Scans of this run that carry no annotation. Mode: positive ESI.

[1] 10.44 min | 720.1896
MZ	RA
117.095	158
389.254	180
447.295	208
461.293	158
490.318	156
505.333	148
716.477	755
716.814	999
717.147	873
717.485	325

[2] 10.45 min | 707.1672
MZ	RA
99.085	617
117.095	999
175.137	657
389.252	853
447.296	811
468.299	640
497.325	614
505.339	609
679.462	712
705.501	713

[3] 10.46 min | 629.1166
MZ	RA
108.089	215
117.096	393
157.128	217
175.135	335
389.253	323
447.298	418
505.335	306
563.377	239
621.419	253
627.418	999

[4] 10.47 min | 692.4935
MZ	RA
117.095	999
157.125	756
175.137	773
233.181	570
389.247	581
447.297	712
504.331	501
672.791	544
675.198	611
679.461	610

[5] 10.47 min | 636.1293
MZ	RA
117.095	614
375.235	603
389.252	669
402.264	722
409.268	780
431.283	999
433.278	635
438.291	679
447.292	638
460.303	814

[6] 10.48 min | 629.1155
MZ	RA
108.090	485
117.095	553
175.136	469
389.254	866
438.291	553
447.293	999
505.335	576
563.375	508
621.424	802
627.415	919

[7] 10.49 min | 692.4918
MZ	RA
117.096	999
175.138	555
417.266	665
447.295	762
475.303	652
505.336	640
563.372	556
621.419	541
637.412	556
679.463	607

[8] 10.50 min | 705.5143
MZ	RA
117.095	187
410.258	197
497.323	187
505.337	255
563.377	216
701.803	630
702.137	833
702.473	999
702.808	343
703.144	255

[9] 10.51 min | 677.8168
MZ	RA
108.090	154
157.127	155
175.135	158
447.295	173
505.334	152
674.944	800
675.194	999
675.445	908
675.693	473
675.945	245

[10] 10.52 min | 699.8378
MZ	RA
117.095	654
389.254	664
410.261	736
439.282	999
447.293	777
468.303	777
497.316	741
677.455	855
677.799	862
697.460	891

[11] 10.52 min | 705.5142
MZ	RA
410.257	186
439.282	204
447.295	271
468.302	221
497.321	205
505.336	197
701.802	673
702.137	999
702.470	866
702.808	344

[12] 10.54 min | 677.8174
MZ	RA
108.090	296
117.095	643
157.127	361
389.256	311
447.295	390
505.335	446
674.944	558
675.197	999
675.446	644
675.699	578

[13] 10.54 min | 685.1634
MZ	RA
117.095	644
388.248	774
389.252	814
405.247	719
417.267	786
446.290	873
447.294	646
475.305	999
504.330	840
505.335	798

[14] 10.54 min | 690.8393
MZ	RA
117.095	395
175.138	354
389.255	354
447.293	363
505.341	419
621.421	406
687.127	373
687.466	999
687.799	899
688.129	506

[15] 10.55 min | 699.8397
MZ	RA
117.095	549
380.248	521
409.270	529
439.282	905
468.301	750
497.325	959
677.461	617
677.796	999
678.129	847
697.462	813

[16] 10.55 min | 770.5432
MZ	RA
117.094	771
157.128	622
175.137	540
425.272	626
621.413	705
679.463	670
692.144	907
692.472	604
692.802	683
755.508	999

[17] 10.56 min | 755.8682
MZ	RA
87.049	699
99.084	747
117.095	792
157.125	940
175.136	999
447.293	844
491.315	740
678.134	829
692.473	955
737.506	844

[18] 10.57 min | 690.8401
MZ	RA
446.288	238
447.296	330
505.335	291
563.378	260
621.426	256
687.133	549
687.465	999
687.798	740
688.136	250
688.468	239

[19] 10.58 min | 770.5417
MZ	RA
115.079	517
186.126	538
389.244	505
447.290	738
505.334	788
563.372	800
621.417	999
679.459	690
755.515	747
755.851	875

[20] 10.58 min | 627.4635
MZ	RA
117.096	460
389.256	581
409.270	557
447.298	999
467.312	504
496.332	390
505.336	664
563.381	402
621.417	813
624.427	451

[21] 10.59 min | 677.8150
MZ	RA
117.095	473
389.252	634
447.295	497
453.297	456
505.340	456
621.423	483
674.946	502
675.198	999
675.450	472
675.696	454

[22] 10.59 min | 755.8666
MZ	RA
117.095	999
157.126	602
175.136	768
425.260	573
454.289	624
505.335	648
541.347	713
621.419	541
677.466	752
678.126	648

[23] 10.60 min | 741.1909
MZ	RA
99.084	668
117.094	919
157.127	616
475.313	517
490.319	580
533.352	519
677.794	550
692.135	610
692.474	999
738.499	684

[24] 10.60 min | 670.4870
MZ	RA
117.095	592
389.254	543
395.254	657
409.268	570
424.274	913
438.292	717
447.294	760
453.296	999
482.319	630
511.335	557

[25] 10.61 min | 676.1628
MZ	RA
117.095	699
389.257	629
395.255	702
447.297	855
453.295	645
482.317	673
511.338	671
621.421	733
673.120	819
673.456	999

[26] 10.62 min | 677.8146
MZ	RA
117.094	751
389.252	785
424.275	696
447.296	735
453.296	669
505.336	709
563.378	876
621.419	693
675.197	999
675.449	915

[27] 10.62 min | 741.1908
MZ	RA
99.086	747
175.137	825
432.276	863
447.293	804
505.334	825
519.342	766
700.711	777
737.505	954
738.504	999
739.505	786

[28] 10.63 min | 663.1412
MZ	RA
108.092	652
117.096	759
175.137	999
431.276	954
438.293	692
447.295	840
460.298	769
505.339	951
563.379	678
661.467	687

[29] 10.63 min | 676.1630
MZ	RA
389.254	739
409.271	719
419.265	710
424.277	944
447.295	997
453.296	781
482.318	749
621.416	926
673.116	769
673.453	999

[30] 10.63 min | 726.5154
MZ	RA
117.096	847
175.138	778
409.268	765
677.458	746
677.789	762
679.465	800
706.819	845
709.470	765
723.487	999
724.507	757

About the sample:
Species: Mus musculus
MS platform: impact
Preparation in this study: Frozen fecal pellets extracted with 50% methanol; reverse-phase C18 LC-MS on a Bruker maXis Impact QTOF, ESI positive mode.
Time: day 21 post-infection
Latitude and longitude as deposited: 32.84 N, 117.26 W
Material: feces
Health: Chagas disease (infected)
Infection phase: post
Method: LC-MS C18 positive ESI, maXis Impact
Extract: 50% methanol
Treatment: Trypanosoma cruzi infection (CL+Luc)
Tags: Chagas, fecal, Trypanosoma cruzi
